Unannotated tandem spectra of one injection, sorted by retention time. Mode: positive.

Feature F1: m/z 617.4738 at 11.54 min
[
- 211.0907: I = 6
- 227.1996: I = 100
- 228.2060: I = 7
- 307.1841: I = 16
- 309.2753: I = 18
- 310.2776: I = 9
- 319.1823: I = 17
- 320.1943: I = 4
- 617.4751: I = 8
]

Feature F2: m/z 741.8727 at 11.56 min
[
- 115.0737: I = 36
- 117.0910: I = 91
- 157.1205: I = 63
- 175.1329: I = 100
- 233.1738: I = 90
- 244.1622: I = 40
- 309.2765: I = 95
- 425.3134: I = 37
- 447.2866: I = 66
- 505.3258: I = 51
- 563.3778: I = 47
- 679.4535: I = 39
- 737.4979: I = 55
- 739.5875: I = 65
]

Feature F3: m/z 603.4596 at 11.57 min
[
- 283.2570: I = 4
- 289.1746: I = 5
- 297.2778: I = 8
- 317.1697: I = 13
- 319.1886: I = 100
- 320.1900: I = 28
- 321.1980: I = 4
- 365.1356: I = 6
- 369.3487: I = 4
- 445.3491: I = 5
- 601.4693: I = 16
- 603.4536: I = 21
]

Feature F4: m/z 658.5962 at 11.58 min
[
- 309.2784: I = 100
- 310.2839: I = 21
- 311.2914: I = 11
- 312.2961: I = 5
]

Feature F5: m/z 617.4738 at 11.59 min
[
- 227.1994: I = 100
- 228.2009: I = 5
- 307.1819: I = 5
- 309.2783: I = 23
- 310.2837: I = 7
- 311.2933: I = 8
- 319.1876: I = 20
- 615.4774: I = 4
- 617.4752: I = 10
]

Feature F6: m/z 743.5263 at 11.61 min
[
- 117.0904: I = 19
- 175.1328: I = 24
- 186.1229: I = 19
- 215.1463: I = 17
- 233.1745: I = 44
- 291.2148: I = 22
- 309.2769: I = 100
- 438.2823: I = 18
- 447.2868: I = 31
- 505.3343: I = 28
- 621.4213: I = 17
- 676.5827: I = 16
- 679.4568: I = 26
- 737.5045: I = 30
]

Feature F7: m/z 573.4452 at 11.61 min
[
- 121.1008: I = 6
- 175.1476: I = 8
- 201.1242: I = 7
- 227.2008: I = 100
- 228.1974: I = 8
- 260.1661: I = 10
- 261.1459: I = 14
- 263.1618: I = 7
- 289.1815: I = 6
- 291.1942: I = 20
- 311.2512: I = 9
- 337.1048: I = 10
- 571.4407: I = 8
- 573.4432: I = 14
]

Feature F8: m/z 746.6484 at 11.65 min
[
- 309.2770: I = 100
- 310.2807: I = 19
- 311.2895: I = 10
- 389.2499: I = 7
- 409.2698: I = 11
- 438.7902: I = 9
- 447.2875: I = 7
- 467.3065: I = 9
- 496.3301: I = 6
- 505.3316: I = 6
- 676.5850: I = 8
- 677.5891: I = 10
- 737.5021: I = 9
- 744.8440: I = 17
]

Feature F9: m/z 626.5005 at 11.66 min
[
- 117.0900: I = 18
- 151.1102: I = 13
- 175.1327: I = 25
- 183.0980: I = 13
- 195.1025: I = 16
- 233.1732: I = 26
- 277.1817: I = 13
- 295.1939: I = 30
- 317.1682: I = 12
- 389.2500: I = 12
- 447.2897: I = 16
- 505.3291: I = 14
- 621.4307: I = 12
- 626.5010: I = 100
]

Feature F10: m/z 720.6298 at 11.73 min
[
- 123.1152: I = 17
- 152.0925: I = 6
- 159.1156: I = 6
- 161.1355: I = 9
- 251.1561: I = 6
- 255.2027: I = 8
- 283.2600: I = 100
- 284.2681: I = 29
- 307.2642: I = 10
- 325.2715: I = 10
- 521.4122: I = 6
- 676.5406: I = 6
- 717.5712: I = 11
- 718.5829: I = 8
]

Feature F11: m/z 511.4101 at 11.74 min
[
- 109.0652: I = 10
- 150.1037: I = 9
- 177.0927: I = 7
- 226.2615: I = 9
- 227.1399: I = 100
- 228.1424: I = 8
- 240.2670: I = 15
- 365.1326: I = 10
- 411.3576: I = 7
- 422.4728: I = 38
- 422.9409: I = 7
- 423.4742: I = 6
- 463.2588: I = 6
- 511.4091: I = 30
]

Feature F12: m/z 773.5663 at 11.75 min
[
- 184.0782: I = 10
- 365.1320: I = 77
- 366.1336: I = 23
- 367.2083: I = 10
- 389.2435: I = 22
- 495.8196: I = 10
- 646.4442: I = 10
- 704.6098: I = 12
- 769.5476: I = 13
- 769.6146: I = 14
- 770.5820: I = 13
- 771.5720: I = 32
- 771.6157: I = 44
- 773.5673: I = 100
]

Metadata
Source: Homo sapiens
MS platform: maXis
Study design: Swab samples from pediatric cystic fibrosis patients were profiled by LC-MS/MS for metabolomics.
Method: maXis LC-MS/MS
Clinical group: pediatric cystic fibrosis
Dataset: Pediatric CF samples
Tags: Cystic fibrosis, pediatric
